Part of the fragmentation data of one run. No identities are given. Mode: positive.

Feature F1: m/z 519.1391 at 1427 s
{"mzs": [299.0618,281.0511,149.0449,344.9761,415.0365,359.0287,221.0847,341.0177,167.0556,223.0632,225.0439,239.0938,326.9666,147.0656,283.0331,371.0766],
 "intensities": [100,86,74,38,20,16,13,11,9,8,6,6,6,6,5,4]}

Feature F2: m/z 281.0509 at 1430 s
{"mzs": [263.2240,245.2578,264.2484,235.2056,262.2717,189.0798,179.1721,205.1248,111.1151,169.1458,181.1458,165.1614,123.0670,175.2201,239.2919,163.1539,266.1674,137.1446],
 "intensities": [100,22,13,12,9,7,7,6,6,6,5,5,5,5,5,4,4,4]}

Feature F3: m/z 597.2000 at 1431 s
{"mzs": [367.3886,534.5499,541.2535,455.5013,581.0891,578.6503,579.7017,552.4877,309.2151,490.1678,551.5601,181.1331,339.3614,539.3787,532.9965,492.3082,219.1213,340.9961],
 "intensities": [100,90,82,70,65,47,43,40,39,35,34,34,34,30,29,28,26,22]}

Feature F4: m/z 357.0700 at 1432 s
{"mzs": [268.9857,265.2544,339.3564,283.3047,267.0657,268.0249,247.2751,340.9460,287.0947,269.7699,115.1040],
 "intensities": [100,87,63,49,24,23,18,13,8,7,3]}

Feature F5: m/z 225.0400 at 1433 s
{"mzs": [209.0288,216.9824,211.0077,105.0337,198.9713,207.1492,197.0956,151.1230,214.9864,214.9696,217.9829,108.8803,165.0692,180.9608,164.0805,133.0520],
 "intensities": [100,70,58,34,23,20,17,14,12,11,10,9,9,9,9,8]}

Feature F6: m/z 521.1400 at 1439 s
{"mzs": [505.0360,283.0160,281.0116,282.0000,503.3643,502.4290,476.3903,475.3430,505.7582],
 "intensities": [100,27,23,10,8,6,4,3,3]}

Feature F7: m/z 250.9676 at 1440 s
{"mzs": [233.1967,175.0633,215.1772,193.1758,209.2098,123.1042,135.1290,191.0822,117.1018,234.0917,179.1555,166.1891,119.1010,223.1457,189.1364,127.1219,121.0295,223.9654],
 "intensities": [100,45,32,23,20,17,14,14,13,12,11,10,9,8,8,8,8,7]}

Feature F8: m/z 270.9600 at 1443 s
{"mzs": [158.1539,159.1491,193.9536,138.8249,120.9586,107.0043],
 "intensities": [100,97,7,7,6,6]}

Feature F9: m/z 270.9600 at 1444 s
{"mzs": [159.1548,71.0943,253.2013,235.2537,254.2969],
 "intensities": [100,23,11,4,4]}

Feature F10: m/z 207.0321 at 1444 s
{"mzs": [207.0323,125.0711,196.9757,192.9799,164.9299,178.9650,191.0012],
 "intensities": [100,49,6,4,4,2,2]}

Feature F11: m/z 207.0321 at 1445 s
{"mzs": [189.1270,192.9880,179.0229,165.0509,125.0713,197.0065,193.8882,204.1206,163.1068,130.0847,123.1218,166.0218,192.0325,146.8171,137.1518,151.0954,145.1442,148.1026],
 "intensities": [100,94,43,27,23,23,22,21,21,13,12,11,7,7,6,6,4,3]}

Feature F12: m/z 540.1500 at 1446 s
{"mzs": [523.2292,522.5419,477.4073,495.3109,507.1126,521.4423,482.2993,284.0323,184.0947,435.4107,494.4266,459.3350,504.5197,481.1400,531.6065,437.3632,199.1408,327.1671],
 "intensities": [100,70,43,31,31,14,13,11,11,10,10,7,7,6,6,5,5,5]}

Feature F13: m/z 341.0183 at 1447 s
{"mzs": [323.3091,325.0414,326.0490,281.2222,285.2526,299.2954,296.2852,322.2377,267.2156,266.2410,265.2175,305.2576,295.2771,324.2827,248.2523,309.2737,283.1491,229.2157],
 "intensities": [100,69,56,55,39,33,29,29,24,20,19,18,17,17,15,13,13,11]}

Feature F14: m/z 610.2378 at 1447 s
{"mzs": [285.0096,355.0696,221.0842,149.0448,299.0618,281.0512,400.9842,239.0946,266.9987,344.9761,418.9955,184.0732,167.0551,415.0367,225.0424,268.9781,310.2831,326.9663],
 "intensities": [100,95,55,48,39,33,27,24,17,16,15,11,8,7,6,5,4,4]}

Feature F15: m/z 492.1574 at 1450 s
{"mzs": [447.2213,474.3922,141.0191,475.2804,429.2634,473.4752,432.2584,373.0661,404.0099,289.0061,416.1132,307.2038,415.1506],
 "intensities": [100,22,22,11,10,7,7,5,5,5,4,4,3]}

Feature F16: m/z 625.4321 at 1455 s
{"mzs": [219.1209,607.4547,562.5134,440.5022,484.5110,608.3180,339.3538,567.4066,566.5128,549.3850,369.0866,606.5628,580.5159,520.2138,590.3306,589.3854,565.2453,431.1646],
 "intensities": [100,71,57,45,34,32,25,22,21,18,15,15,15,13,12,12,12,10]}

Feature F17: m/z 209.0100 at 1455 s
{"mzs": [192.9953,191.1990,153.0574,149.1107,151.0949,181.1528,135.1594,147.0562,192.0847,163.2117,168.1199],
 "intensities": [100,57,8,8,7,6,5,5,4,3,3]}

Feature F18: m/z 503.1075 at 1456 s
{"mzs": [149.0450,299.0620,281.0514,344.9764,415.0369,221.0844,359.0288,167.0555,341.0182,326.9661,239.0950,147.0658,251.0473],
 "intensities": [100,69,58,46,42,20,18,18,15,14,10,8,5]}

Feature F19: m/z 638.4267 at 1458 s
{"mzs": [100.1122,583.2482,101.1153,301.2130,582.2416,527.1876,184.0715,394.0948,283.2613,423.8765,318.1725,218.8268,158.0184,146.1905],
 "intensities": [100,31,19,10,10,8,6,4,4,3,3,3,3,3]}

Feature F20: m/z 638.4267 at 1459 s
{"mzs": [583.3317,594.5114,621.3423,582.3080,576.5457,593.6998,454.3695,581.5300,565.1558,579.6097,374.1029,622.3507,521.2667,355.2831,383.2058,540.4689,477.2527,563.2177],
 "intensities": [100,37,33,22,14,10,9,8,6,6,6,5,5,5,5,5,5,4]}

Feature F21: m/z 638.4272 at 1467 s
{"mzs": [582.2436,100.1122,526.1825,581.2396,525.1776,393.0887,184.0732,394.0900,337.0242,101.1158,266.9841,205.2065,495.1143,546.8865,488.7884,114.1025],
 "intensities": [100,64,34,16,15,12,11,11,9,7,4,4,3,3,3,3]}

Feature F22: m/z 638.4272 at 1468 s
{"mzs": [582.2545,593.4817,581.3036,620.3430,575.4128,583.2597,526.2925,621.3580,497.4190],
 "intensities": [100,13,12,11,8,6,3,3,3]}

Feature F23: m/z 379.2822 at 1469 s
{"mzs": [361.2564,362.2783,316.2298,319.1568,343.2749,334.2455,184.9690,337.2968,267.2508,333.2447,335.2536,239.2529,320.3161,351.1330,323.2279,151.0678,305.1406,338.2780],
 "intensities": [100,14,14,12,9,8,8,8,7,7,6,5,5,5,5,4,4,4]}

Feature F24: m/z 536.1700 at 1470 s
{"mzs": [299.0618,281.0512,149.0449,415.0366,344.9762,359.0281,167.0554,221.0841,223.0634,341.0177,326.9655,239.0945,147.0655,225.0428],
 "intensities": [100,83,64,33,28,15,13,12,12,11,8,6,5,5]}

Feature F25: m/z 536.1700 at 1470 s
{"mzs": [519.0651,503.0879,280.9911,519.7138],
 "intensities": [100,39,21,3]}

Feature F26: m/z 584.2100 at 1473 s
{"mzs": [373.1102,371.1205,372.1414,521.1830,538.8840,357.1928,223.1072],
 "intensities": [100,37,28,22,4,4,3]}

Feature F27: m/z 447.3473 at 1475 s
{"mzs": [289.0518,431.1026,141.0451,429.3565,307.1278,85.0779,430.4829,99.1132,384.2384,343.0688,387.2977,402.2972,389.3482,149.0258,311.2467,390.8658,403.1211],
 "intensities": [100,83,78,29,29,20,18,16,8,8,6,6,4,4,3,3,3]}

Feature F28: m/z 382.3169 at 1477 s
{"mzs": [103.0585,175.1145,364.3789,337.2198,365.3018,322.3224,341.2297,347.1655,323.2376],
 "intensities": [100,56,39,23,10,8,5,4,3]}

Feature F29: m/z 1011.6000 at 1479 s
{"mzs": [955.5929,911.6278,967.7850,890.5035,957.1782,993.7808,967.1477],
 "intensities": [100,42,36,5,4,4,3]}

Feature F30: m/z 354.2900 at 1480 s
{"mzs": [103.0627,175.0572,337.2652,266.9979,336.4102,309.3443],
 "intensities": [100,70,35,27,14,4]}

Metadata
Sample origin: Mus musculus
Mass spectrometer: LTQ Orbitrap Velos
Sample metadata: material: lung; method: lipidomics LC-MS/MS positive mode, LTQ Orbitrap Velos; treatment: mock infection (PBS); time: 4 days
Dataset: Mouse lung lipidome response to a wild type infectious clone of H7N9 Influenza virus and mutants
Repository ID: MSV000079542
